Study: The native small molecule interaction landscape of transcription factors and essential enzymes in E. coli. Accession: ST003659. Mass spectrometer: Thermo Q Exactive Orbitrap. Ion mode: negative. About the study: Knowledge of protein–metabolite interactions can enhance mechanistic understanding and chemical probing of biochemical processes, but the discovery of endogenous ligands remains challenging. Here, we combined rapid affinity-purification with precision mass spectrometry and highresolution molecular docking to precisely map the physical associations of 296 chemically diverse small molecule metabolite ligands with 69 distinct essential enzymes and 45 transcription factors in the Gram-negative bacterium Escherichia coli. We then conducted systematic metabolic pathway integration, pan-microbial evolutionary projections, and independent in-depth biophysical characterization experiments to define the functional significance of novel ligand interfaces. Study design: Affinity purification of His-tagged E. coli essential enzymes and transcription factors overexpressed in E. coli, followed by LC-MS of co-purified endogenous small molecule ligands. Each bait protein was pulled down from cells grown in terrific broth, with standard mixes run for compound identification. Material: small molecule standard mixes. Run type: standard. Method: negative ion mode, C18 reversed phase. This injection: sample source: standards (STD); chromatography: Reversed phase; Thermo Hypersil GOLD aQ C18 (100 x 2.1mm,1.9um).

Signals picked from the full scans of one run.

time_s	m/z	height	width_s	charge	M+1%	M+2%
428	792.789	8.7e4	22	-	-	-
429	608.821	9.0e4	8	-	-	-
429	207.011	1.1e5	40	-	-	-
429	261.990	9.5e4	18	-	-	-
429	299.258	9.5e4	36	-	-	-
429	341.196	8.3e4	54	-	-	-
429	445.243	7.4e4	13	-	-	-
429	429.917	6.7e4	10	-	-	-
430	417.321	9.6e4	31	-	-	-
430	808.768	9.3e4	7	-	-	-
430	788.776	7.3e4	8	-	-	-
431	453.288	1.2e5	60	-	-	-
431	694.787	1.1e5	12	-	-	-
431	646.855	1.1e5	32	-	-	-
431	446.856	1.1e5	23	-	-	-
431	570.844	9.3e4	49	-	-	-
431	449.239	9.2e4	20	-	-	-
431	427.919	8.9e4	10	-	-	-
431	479.322	8.6e4	16	-	-	-
431	542.291	7.9e4	7	-	-	-
431	512.296	7.0e4	7	-	-	-
432	481.426	8.8e4	7	-	-	-
432	598.816	8.7e4	14	-	-	-
432	505.265	8.5e4	9	-	-	-
432	331.176	7.3e4	7	-	-	-
432	457.926	7.1e4	8	-	-	-
433	214.948	8.5e4	18	-	-	-
434	389.181	7.5e4	12	-	-	-
434	330.308	7.4e4	6	-	-	-
434	292.938	7.2e4	5	-	-	-
434	594.518	7.1e4	7	-	-	-
435	571.265	9.8e4	12	-	-	-
435	467.311	9.4e4	15	-	-	-
436	749.799	8.0e4	13	-	-	-
437	284.995	8.3e4	15	-	-	-
438	752.795	1.0e5	10	-	-	-
438	509.493	9.5e4	4	-	-	-
438	449.312	7.5e4	9	-	-	-
439	427.920	7.7e4	6	-	-	-
440	218.966	8.2e4	20	-	-	-
440	299.277	7.7e4	8	-	-	-
441	539.325	8.6e4	12	-	-	-
441	380.896	8.0e4	10	-	-	-
442	753.546	8.1e4	8	-	-	-
442	563.503	7.9e4	8	-	-	-
442	350.972	7.8e4	10	-	-	-
442	598.816	9.0e4	7	-	-	-
442	546.893	7.4e4	9	-	-	-
442	850.799	7.2e4	13	-	-	-
442	794.789	6.9e4	7	-	-	-
444	552.864	9.7e4	20	-	-	-
445	442.909	7.3e4	7	-	-	-
447	622.801	9.5e4	6	-	-	-
447	361.943	7.9e4	18	-	-	-
448	347.171	1.0e5	33	-	-	-
448	505.265	7.3e4	12	-	-	-
448	460.902	7.0e4	11	-	-	-
449	646.855	9.9e4	19	-	-	-
449	214.948	8.1e4	13	-	-	-
450	382.377	1.2e5	13	-	-	-
450	650.817	8.6e4	8	-	-	-
450	348.960	8.5e4	20	-	-	-
450	831.541	6.9e4	5	-	-	-
451	433.317	1.0e5	51	-	-	-
451	419.192	7.7e4	17	-	-	-
452	278.933	1.2e5	172	-	-	-
452	766.773	1.1e5	23	-	-	-
452	753.545	9.0e4	7	-	-	-
452	818.785	7.3e4	9	-	-	-
453	542.291	1.2e5	35	-	-	-
453	236.968	1.1e5	76	-	-	-
453	425.363	9.8e4	10	-	-	-
453	240.919	8.3e4	29	-	-	-
453	410.889	7.8e4	16	-	-	-
453	446.856	7.3e4	7	-	-	-
454	635.561	1.1e5	17	-	-	-
454	718.785	9.8e4	24	-	-	-
454	444.943	9.6e4	16	-	-	-
454	598.816	8.0e4	6	-	-	-
455	404.931	1.2e5	41	-	-	-
455	238.921	1.0e5	40	-	-	-
455	704.860	8.4e4	8	-	-	-
456	476.880	1.1e5	102	-	-	-
456	674.848	8.6e4	13	-	-	-
456	680.807	8.4e4	7	-	-	-
456	733.821	8.2e4	15	-	-	-
456	411.347	1.2e5	34	-	-	-
456	155.070	9.7e4	54	-	-	-
456	204.987	9.5e4	9	-	-	-
456	621.839	9.5e4	38	-	-	-
456	603.863	7.9e4	10	-	-	-
457	652.814	1.1e5	34	-	-	-
457	568.840	9.6e4	37	-	-	-
457	257.139	9.0e4	53	-	-	-
457	332.023	8.5e4	19	-	-	-
457	220.928	7.5e4	9	-	-	-
458	271.118	1.1e5	47	-	-	-
458	767.560	9.7e4	8	-	-	-
458	415.233	9.7e4	14	-	-	-
458	878.757	9.4e4	14	-	-	-
458	622.835	8.1e4	22	-	-	-
458	284.995	7.2e4	7	-	-	-
459	186.972	8.3e4	26	-	-	-
459	672.849	8.2e4	19	-	-	-
459	265.941	7.7e4	7	-	-	-
459	341.160	7.5e4	6	-	-	-
460	330.308	1.0e5	4	-	-	-
460	551.870	8.7e4	16	-	-	-
462	880.756	9.9e4	46	-	-	-
462	620.892	8.7e4	11	-	-	-
462	862.778	8.4e4	7	-	-	-
462	489.270	8.3e4	18	-	-	-
463	355.340	1.1e5	41	-	-	-
463	498.869	1.0e5	9	-	-	-
463	749.799	9.8e4	15	-	-	-
463	218.966	9.5e4	11	-	-	-
463	445.895	8.9e4	8	-	-	-
463	375.202	8.6e4	7	-	-	-
464	373.961	8.6e4	5	-	-	-
464	753.545	8.5e4	10	-	-	-
464	642.838	7.8e4	6	-	-	-
464	421.895	7.7e4	12	-	-	-
465	214.948	1.0e5	25	-	-	-
465	567.846	9.0e4	52	-	-	-
465	405.213	8.8e4	31	-	-	-
466	623.561	1.1e5	12	-	-	-
466	269.212	1.0e5	58	-	-	-
466	243.123	9.7e4	53	-	-	-
466	234.980	8.4e4	15	-	-	-
467	557.266	9.9e4	24	-	-	-
467	465.234	9.1e4	35	-	-	-
467	545.896	9.0e4	17	-	-	-
467	598.816	8.7e4	9	-	-	-
467	247.962	7.7e4	14	-	-	-
468	358.945	1.0e5	16	-	-	-
468	307.930	9.5e4	51	-	-	-
468	719.842	7.2e4	6	-	-	-
469	395.389	1.2e5	20	-	-	-
469	556.271	1.1e5	51	-	-	-
470	704.859	9.3e4	4	-	-	-
470	605.862	8.2e4	7	-	-	-
471	433.317	9.1e4	6	-	-	-
471	410.889	9.0e4	8	-	-	-
471	505.915	8.2e4	9	-	-	-
471	449.239	1.0e5	18	-	-	-
471	546.893	1.0e5	25	-	-	-
471	836.617	9.3e4	13	-	-	-
471	297.279	8.3e4	11	-	-	-
471	375.959	8.0e4	9	-	-	-
472	593.160	1.1e5	80	-	-	-
472	394.912	1.1e5	83	-	-	-
472	619.566	1.0e5	10	-	-	-
472	489.901	9.2e4	6	-	-	-
473	749.799	1.2e5	16	-	-	-
473	878.756	9.4e4	16	-	-	-
473	702.860	9.1e4	11	-	-	-
474	347.171	9.7e4	11	-	-	-
475	795.568	9.5e4	22	-	-	-
475	552.865	9.4e4	43	-	-	-
475	476.956	8.5e4	21	-	-	-
476	389.181	1.0e5	11	-	-	-
476	243.123	9.8e4	27	-	-	-
476	729.606	7.5e4	8	-	-	-
477	347.928	9.5e4	11	-	-	-
477	261.942	8.7e4	24	-	-	-
477	767.561	8.6e4	7	-	-	-
478	406.929	1.1e5	97	-	-	-
478	545.896	7.8e4	8	-	-	-
479	844.561	1.0e5	39	-	-	-
479	461.239	9.2e4	12	-	-	-
479	218.966	8.5e4	10	-	-	-
479	232.946	7.9e4	13	-	-	-
480	445.895	9.3e4	18	-	-	-
481	404.930	1.2e5	22	-	-	-
481	570.905	9.0e4	11	-	-	-
481	430.891	9.0e4	10	-	-	-
481	710.819	8.5e4	7	-	-	-
482	396.902	1.2e5	26	-	-	-
482	315.144	7.9e4	11	-	-	-
482	656.818	7.4e4	6	-	-	-
483	652.813	9.4e4	16	-	-	-
483	405.212	9.4e4	17	-	-	-
483	636.870	8.6e4	12	-	-	-
485	415.233	1.1e5	18	-	-	-
485	299.258	9.7e4	6	-	-	-
485	348.960	8.7e4	15	-	-	-
486	538.886	9.4e4	9	-	-	-
487	439.379	1.1e5	15	-	-	-
488	619.840	1.2e5	106	-	-	-
488	690.826	1.1e5	38	-	-	-
489	341.160	7.6e4	4	-	-	-
490	155.070	9.2e4	11	-	-	-
492	649.854	1.1e5	26	-	-	-
493	257.139	8.4e4	9	-	-	-
494	694.842	9.5e4	24	-	-	-
494	752.794	1.2e5	65	-	-	-
494	505.915	1.1e5	14	-	-	-
494	265.928	1.1e5	185	-	-	-
494	419.192	9.0e4	8	-	-	-
495	746.798	9.6e4	8	-	-	-
